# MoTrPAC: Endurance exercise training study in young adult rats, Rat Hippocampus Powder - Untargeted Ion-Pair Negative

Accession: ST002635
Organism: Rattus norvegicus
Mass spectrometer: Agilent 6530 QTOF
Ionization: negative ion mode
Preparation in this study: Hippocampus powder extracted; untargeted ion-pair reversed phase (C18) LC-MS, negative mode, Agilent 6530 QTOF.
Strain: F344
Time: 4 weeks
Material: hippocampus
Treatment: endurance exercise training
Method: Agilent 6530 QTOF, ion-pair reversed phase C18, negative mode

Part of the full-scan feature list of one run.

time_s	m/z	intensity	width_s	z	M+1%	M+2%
481	1139.022	2.7e3	4	-	-	-
481	1091.573	2.6e3	4	2	95	-
481	1043.060	2.6e3	5	1	42	-
481	459.989	2.4e3	5	-	-	-
481	1126.039	2.3e3	4	-	-	-
481	749.043	2.3e3	4	-	-	-
481	431.988	2.0e3	5	-	-	-
481	461.944	2.0e3	4	-	-	-
481	446.933	2.0e3	5	-	-	-
481	713.059	1.8e3	5	-	-	-
481	903.052	1.6e3	4	-	-	-
481	1104.044	1.6e3	8	-	-	-
481	1113.064	1.4e3	9	-	-	-
481	541.985	1.4e3	5	-	-	-
481	1065.575	1.4e3	4	-	-	-
481	1193.025	1.3e3	5	-	-	-
481	553.990	1.3e3	7	-	-	-
481	985.067	1.2e3	4	-	-	-
481	880.031	1.1e3	5	-	-	-
482	769.019	4.1e3	5	-	-	-
482	910.060	3.4e3	4	-	-	-
482	384.006	3.0e3	5	-	-	-
482	1080.585	2.9e3	4	-	-	-
482	1084.072	2.6e3	4	-	-	-
482	466.003	2.5e3	5	-	-	-
482	1082.062	2.3e3	5	1	45	-
482	921.048	2.2e3	4	-	-	-
482	797.074	1.9e3	5	-	-	-
482	917.563	1.6e3	4	2	122	-
482	1007.051	1.1e3	5	-	-	-
486	432.017	3.0e3	3	-	-	-
486	917.050	2.3e3	5	-	-	-
486	1139.100	2.2e3	4	-	-	-
486	826.050	1.8e3	5	-	-	-
486	848.038	1.7e3	5	-	-	-
486	348.042	1.5e3	4	-	-	-
486	461.977	1.5e3	8	-	-	-
486	867.046	1.4e3	6	-	-	-
486	469.014	1.3e3	6	-	-	-
486	791.056	1.2e3	7	-	-	-
486	1196.081	1.1e3	6	-	-	-
486	323.030	1.1e3	5	-	-	-
486	616.982	1.0e3	15	-	-	-
487	817.056	3.5e3	5	1	26	-
487	708.071	1.3e3	7	-	-	-
487	1125.107	1.1e3	4	-	-	-
488	699.073	2.8e3	6	1	38	-
488	1062.131	1.5e3	6	-	-	-
488	1106.095	1.3e3	4	-	-	-
489	721.055	2.7e3	8	-	-	-
489	743.038	1.6e3	7	-	-	-
491	463.010	1.6e3	21	-	-	-
491	217.004	1.1e3	11	-	-	-
495	507.974	1.0e3	19	-	-	-
496	505.000	1.2e3	13	-	-	-
497	423.000	1.3e3	9	-	-	-
498	134.047	1.2e3	6	-	-	-
500	611.145	1.1e3	17	1	36	-
502	434.072	1.6e3	6	-	-	-
503	387.027	1.1e3	11	-	-	-
504	658.259	1.1e3	10	-	-	-
505	130.944	1.9e3	12	-	-	-
506	116.929	1.3e3	13	-	-	-
506	955.972	1.1e3	23	-	-	-
508	516.011	3.3e3	3	-	-	-
509	1056.185	3.8e3	13	-	-	-
509	794.059	3.7e3	13	1	39	-
509	1163.103	2.8e3	4	-	-	-
509	670.093	2.3e3	13	-	-	-
509	1118.085	2.0e3	4	-	-	-
509	319.038	1.7e3	11	-	-	-
509	953.144	1.7e3	15	-	-	-
509	668.109	1.4e3	4	-	-	-
510	1096.103	4.3e3	11	-	-	-
510	1070.150	4.2e3	10	-	-	-
510	888.633	4.0e3	10	-	-	-
510	1074.157	3.7e3	4	-	-	-
510	1059.156	3.5e3	9	1	57	-
510	368.038	3.4e3	14	-	-	-
510	1098.099	2.7e3	11	1	38	-
510	558.065	2.5e3	12	-	-	-
510	896.619	2.3e3	10	-	-	-
510	83.185	1.5e3	7	-	-	-
510	52.927	1.4e3	9	-	-	-
510	53.003	1.3e3	8	-	-	-
510	50.113	1.2e3	7	-	-	-
510	65.072	1.1e3	9	-	-	-
511	59.802	3.8e3	7	-	-	-
511	80.624	2.6e3	6	-	-	-
511	62.280	2.5e3	8	-	-	-
511	793.046	2.4e3	11	-	-	-
511	62.333	2.3e3	8	-	-	-
511	81.869	2.3e3	8	-	-	-
511	61.537	2.3e3	7	-	-	-
511	89.650	2.2e3	6	-	-	-
511	61.856	2.1e3	8	-	-	-
511	80.684	2.0e3	7	-	-	-
511	102.106	1.9e3	5	-	-	-
511	628.090	1.6e3	6	-	-	-
511	61.272	1.6e3	6	-	-	-
511	128.929	1.5e3	7	-	-	-
511	126.580	1.3e3	5	-	-	-
511	83.250	1.3e3	9	-	-	-
511	83.125	1.3e3	8	-	-	-
511	51.227	1.2e3	7	-	-	-
511	1054.203	1.2e3	8	-	-	-
512	59.880	4.5e3	6	-	-	-
512	60.011	4.0e3	5	-	-	-
512	60.117	3.6e3	7	-	-	-
512	61.696	3.5e3	8	-	-	-
512	61.062	3.4e3	7	-	-	-
512	79.268	3.3e3	5	-	-	-
512	79.209	3.2e3	6	-	-	-
512	60.037	3.2e3	6	-	-	-
512	124.244	3.1e3	7	-	-	-
512	79.326	3.1e3	5	-	-	-
512	89.744	2.7e3	4	-	-	-
512	89.835	2.5e3	5	-	-	-
512	61.221	2.5e3	7	-	-	-
512	1013.162	2.4e3	10	-	-	-
512	100.807	2.3e3	5	-	-	-
512	79.149	2.2e3	4	-	-	-
512	124.457	2.1e3	6	-	-	-
512	79.443	2.1e3	5	-	-	-
512	80.507	2.0e3	7	-	-	-
512	100.743	2.0e3	5	-	-	-
512	666.101	2.0e3	11	-	-	-
512	688.515	1.9e3	9	-	-	-
512	102.237	1.9e3	6	-	-	-
512	60.747	1.7e3	7	-	-	-
512	749.038	1.6e3	16	-	-	-
512	63.346	1.5e3	7	-	-	-
512	90.766	1.4e3	6	-	-	-
512	75.263	1.4e3	4	-	-	-
512	60.864	1.4e3	5	-	-	-
512	125.797	1.4e3	5	-	-	-
512	107.630	1.4e3	6	-	-	-
512	74.188	1.3e3	4	-	-	-
512	60.906	1.2e3	6	-	-	-
513	59.909	4.2e3	6	-	-	-
513	61.115	3.7e3	7	-	-	-
513	80.564	3.0e3	6	-	-	-
513	59.854	2.8e3	6	-	-	-
513	79.385	2.3e3	4	-	-	-
513	60.064	2.2e3	5	-	-	-
513	102.173	2.1e3	7	-	-	-
513	100.873	1.9e3	4	-	-	-
513	90.814	1.8e3	5	-	-	-
513	707.136	1.8e3	9	-	-	-
513	125.941	1.8e3	5	-	-	-
513	100.678	1.7e3	8	-	-	-
513	91.699	1.7e3	5	-	-	-
513	125.870	1.6e3	4	-	-	-
513	81.988	1.4e3	7	-	-	-
513	103.612	1.4e3	8	-	-	-
513	125.516	1.3e3	7	-	-	-
514	61.167	3.2e3	7	-	-	-
514	61.617	3.1e3	8	-	-	-
514	78.961	3.0e3	10	-	-	-
514	81.811	2.2e3	8	-	-	-
514	91.794	2.0e3	7	-	-	-
514	897.116	1.9e3	9	-	-	-
514	443.987	1.7e3	11	-	-	-
514	63.133	1.7e3	8	-	-	-
514	1077.183	1.7e3	11	-	-	-
514	60.825	1.7e3	5	-	-	-
514	103.676	1.5e3	8	-	-	-
514	76.085	1.5e3	5	-	-	-
514	54.576	1.5e3	9	-	-	-
514	472.084	1.3e3	14	-	-	-
514	505.048	1.3e3	13	-	-	-
514	127.432	1.3e3	4	-	-	-
514	76.130	1.2e3	5	-	-	-
514	102.042	1.2e3	7	-	-	-
514	1066.173	1.2e3	11	-	-	-
514	629.093	1.1e3	7	-	-	-
514	809.059	1.0e3	12	-	-	-
515	1059.657	3.8e3	9	-	-	-
515	63.454	3.8e3	9	-	-	-
515	899.624	3.1e3	7	1	49	-
515	885.624	2.5e3	9	2	62	-
515	797.101	2.1e3	15	-	-	-
515	63.373	2.1e3	8	-	-	-
515	1097.103	2.0e3	12	-	-	-
515	63.293	2.0e3	8	-	-	-
515	62.174	2.0e3	8	-	-	-
515	63.616	1.9e3	7	-	-	-
515	1071.150	1.8e3	11	-	-	-
515	63.505	1.7e3	8	-	-	-
515	96.970	1.5e3	10	-	-	-
515	103.545	1.5e3	6	-	-	-
515	63.535	1.4e3	7	-	-	-
515	1140.104	1.4e3	11	1	82	-
515	81.753	1.4e3	6	-	-	-
515	93.770	1.3e3	6	-	-	-
515	127.642	1.2e3	7	-	-	-
515	64.422	1.2e3	7	-	-	-
515	65.150	1.2e3	10	-	-	-
515	464.974	1.1e3	8	-	-	-
515	56.397	1.1e3	6	-	-	-
516	813.073	4.9e3	16	1	39	-
516	731.079	3.5e3	12	1	29	-
516	1070.650	3.3e3	11	-	-	-
516	889.134	3.2e3	11	-	-	-
516	1160.139	3.1e3	13	1	44	-
516	1182.120	2.7e3	10	1	59	-
516	529.002	1.9e3	16	-	-	-
516	511.063	1.8e3	12	-	-	-
516	576.074	1.6e3	12	-	-	-
516	67.031	1.6e3	7	-	-	-
516	466.014	1.5e3	14	-	-	-
516	1074.658	1.5e3	10	-	-	-
516	820.998	1.3e3	10	-	-	-
516	64.744	1.3e3	8	-	-	-
516	66.868	1.2e3	8	-	-	-
516	54.652	1.1e3	9	-	-	-
517	606.085	4.8e3	16	1	27	-
517	504.045	4.4e3	14	-	-	-
517	532.043	4.0e3	11	-	-	-
517	1084.648	2.9e3	7	-	-	-
517	819.085	2.3e3	8	1	49	-
517	822.059	2.2e3	9	-	-	-
517	453.016	2.1e3	6	-	-	-
517	835.057	1.9e3	17	-	-	-
517	942.115	1.9e3	4	2	66	-
517	1092.131	1.5e3	5	2	84	-
517	815.025	1.5e3	14	-	-	-
517	559.064	1.4e3	9	-	-	-
517	1162.086	1.2e3	14	-	-	-
517	509.994	1.2e3	9	-	-	-
517	1126.634	1.2e3	4	-	-	-
517	950.096	1.1e3	4	-	-	-
518	1100.115	4.9e3	8	1	50	25
518	709.114	3.9e3	8	1	33	-
518	516.012	3.9e3	12	-	-	-
518	526.028	3.3e3	16	-	-	-
518	1106.126	2.8e3	7	1	44	-
518	900.125	2.6e3	7	2	58	-
518	816.046	2.5e3	11	-	-	-
518	461.996	2.1e3	14	-	-	-
518	853.219	1.9e3	11	-	-	-
518	614.047	1.7e3	14	-	-	-
518	568.044	1.5e3	6	-	-	-
518	586.048	1.5e3	8	-	-	-
518	463.993	1.1e3	7	-	-	-
518	1128.104	1.1e3	5	-	-	-
518	690.032	1.1e3	15	-	-	-
519	513.036	4.6e3	9	-	-	-
519	1163.105	3.3e3	8	1	50	-
519	608.029	2.6e3	7	-	-	-
519	1185.090	2.5e3	8	-	-	-
519	937.091	1.2e3	4	-	-	-
519	1122.094	1.0e3	4	-	-	-
520	885.055	3.7e3	9	1	30	-
520	535.019	2.5e3	12	-	-	-
520	1011.309	2.3e3	9	1	51	-
520	879.039	1.4e3	6	-	-	-
520	617.022	1.3e3	11	-	-	-
520	611.003	1.2e3	8	-	-	-
521	970.032	2.0e3	7	1	65	-
521	685.967	1.1e3	18	-	-	-
521	1055.009	1.1e3	8	-	-	-
522	705.060	1.3e3	6	-	-	-
522	617.017	1.1e3	9	-	-	-
523	600.988	1.7e3	12	-	-	-
523	130.945	1.6e3	12	-	-	-
524	306.077	2.1e3	11	-	-	-
525	875.199	1.4e3	7	-	-	-
525	528.137	1.2e3	7	-	-	-
526	506.157	4.3e3	6	1	24	12
527	608.099	1.3e3	5	-	-	-
534	59.014	1.4e3	10	-	-	-
537	675.107	1.8e3	4	-	-	-
537	413.023	1.5e3	5	-	-	-
537	132.924	1.1e3	13	-	-	-
538	528.141	2.1e3	4	-	-	-
538	328.046	1.9e3	6	-	-	-
539	1002.172	4.9e3	5	1	42	-
539	677.091	3.2e3	4	-	-	-
539	740.088	2.3e3	6	-	-	-
539	753.085	1.4e3	4	-	-	-
539	508.155	1.2e3	4	-	-	-
539	893.155	1.1e3	8	-	-	-
540	844.359	2.5e3	11	1	60	-
540	961.200	2.2e3	4	-	-	-
540	950.187	2.1e3	4	-	-	-
540	671.077	2.0e3	11	1	50	-
540	982.020	1.6e3	66	-	-	-
540	974.203	1.6e3	15	-	-	-
540	1090.750	1.3e3	10	-	-	-
540	871.174	1.3e3	5	-	-	-
540	996.175	1.2e3	7	-	-	-
540	445.982	1.1e3	6	-	-	-
541	306.076	4.8e3	7	-	-	-
541	1118.308	1.5e3	7	1	58	-
541	731.104	1.4e3	12	-	-	-
541	733.049	1.3e3	13	-	-	-
542	928.211	1.7e3	9	2	67	-
542	482.102	1.3e3	8	-	-	-
543	652.171	4.3e3	9	-	-	-
543	275.089	1.9e3	7	-	-	-
543	739.025	1.1e3	12	-	-	-
544	948.173	2.1e3	9	-	-	-
544	1091.254	1.6e3	9	2	81	-
544	917.218	1.4e3	6	1	64	-
544	975.204	1.1e3	13	-	-	-
545	261.073	3.5e3	8	-	-	-
545	661.128	1.9e3	6	1	23	-
545	939.203	1.3e3	11	-	-	-
546	247.058	3.2e3	7	-	-	-
546	667.064	2.8e3	11	1	43	64
546	773.198	2.3e3	7	1	41	-
546	651.095	1.8e3	14	-	-	-
546	395.087	1.4e3	5	-	-	-
546	895.206	1.2e3	8	-	-	-
546	802.313	1.2e3	11	-	-	-
547	1007.240	2.5e3	6	1	60	-
547	303.120	1.7e3	5	-	-	-
547	653.173	1.5e3	11	-	-	-
547	1166.275	1.2e3	7	-	-	-
547	1029.221	1.1e3	7	-	-	-
548	881.192	1.7e3	6	1	48	-
548	1188.253	1.4e3	5	-	-	-
548	903.172	1.3e3	7	-	-	-
549	485.102	4.7e3	7	1	23	12
549	1097.255	1.7e3	5	1	59	-
549	762.069	1.4e3	8	-	-	-
549	1119.235	1.3e3	6	1	58	-
550	1038.023	4.0e3	8	1	27	-
550	397.037	2.1e3	7	-	-	-
551	117.020	4.1e3	7	-	-	-
551	279.010	1.8e3	6	-	-	-
551	1148.219	1.5e3	6	1	53	50
554	1055.198	4.6e3	6	1	47	104
554	1033.215	3.8e3	5	1	29	78
554	1077.177	3.5e3	6	1	42	-
554	866.143	3.3e3	8	1	35	-
554	304.060	2.8e3	6	-	-	-
554	443.047	2.0e3	5	-	-	-
554	769.087	1.6e3	5	1	48	-
554	564.064	1.3e3	9	-	-	-
555	768.126	2.8e3	7	1	50	-
555	654.082	2.6e3	5	-	-	-
555	632.100	2.5e3	6	-	-	-
555	865.116	1.9e3	4	-	-	-
555	843.136	1.9e3	5	-	-	-
555	557.092	1.9e3	7	-	-	-
555	421.065	1.9e3	5	-	-	-
555	887.099	1.8e3	4	-	-	-
555	676.064	1.7e3	4	-	-	-
555	1099.159	1.5e3	6	-	-	-
555	210.028	1.4e3	6	-	-	-
555	1076.155	1.1e3	6	-	-	-
556	236.024	3.8e3	5	-	-	-
556	404.149	2.3e3	6	1	16	-
556	1101.154	1.5e3	5	-	-	-
557	1079.175	4.0e3	6	1	34	-
557	868.140	3.7e3	6	1	38	-
557	61.989	3.2e3	6	-	-	-
557	720.100	2.7e3	5	1	41	-
557	931.134	2.5e3	4	-	-	-
557	717.125	1.7e3	5	-	-	-
557	862.128	1.6e3	4	-	-	-
557	718.144	1.2e3	6	1	41	-
558	859.071	4.2e3	4	-	-	-
558	322.045	2.8e3	5	-	-	-
558	1048.122	1.9e3	4	-	-	-
558	783.096	1.5e3	4	-	-	-
558	1026.138	1.3e3	4	-	-	-
558	960.205	1.3e3	5	1	69	-
559	820.048	3.3e3	3	-	-	-
559	711.031	2.8e3	5	1	39	-
559	951.133	1.7e3	5	1	54	-
560	672.007	4.0e3	4	-	-	-
560	1197.046	2.4e3	4	-	-	-
560	669.033	2.4e3	5	-	-	-
560	1177.199	2.2e3	9	1	51	-
560	912.111	1.4e3	12	-	-	-
560	685.004	1.2e3	7	-	-	-
560	1191.035	1.1e3	10	-	-	-
561	133.015	4.2e3	4	-	-	-
562	330.045	3.2e3	3	-	-	-
562	1054.019	1.5e3	4	-	-	-
562	982.089	1.4e3	8	-	-	-
563	823.082	2.1e3	8	1	30	-
563	664.973	1.6e3	5	1	42	-
563	810.170	1.6e3	5	-	-	-
563	800.031	1.4e3	6	-	-	-
563	1010.076	1.1e3	8	1	43	-
564	819.072	3.5e3	9	1	34	-
564	778.046	3.1e3	6	1	27	-
565	643.117	4.8e3	9	1	29	16
565	1016.099	2.2e3	10	1	40	-
565	837.039	1.3e3	5	-	-	-
565	1036.317	1.1e3	8	-	-	-
565	1142.112	1.1e3	6	-	-	-
566	953.133	2.5e3	7	1	69	29
566	994.116	2.4e3	8	1	46	27
566	1024.119	1.2e3	10	-	-	-
566	1038.082	1.0e3	12	-	-	-
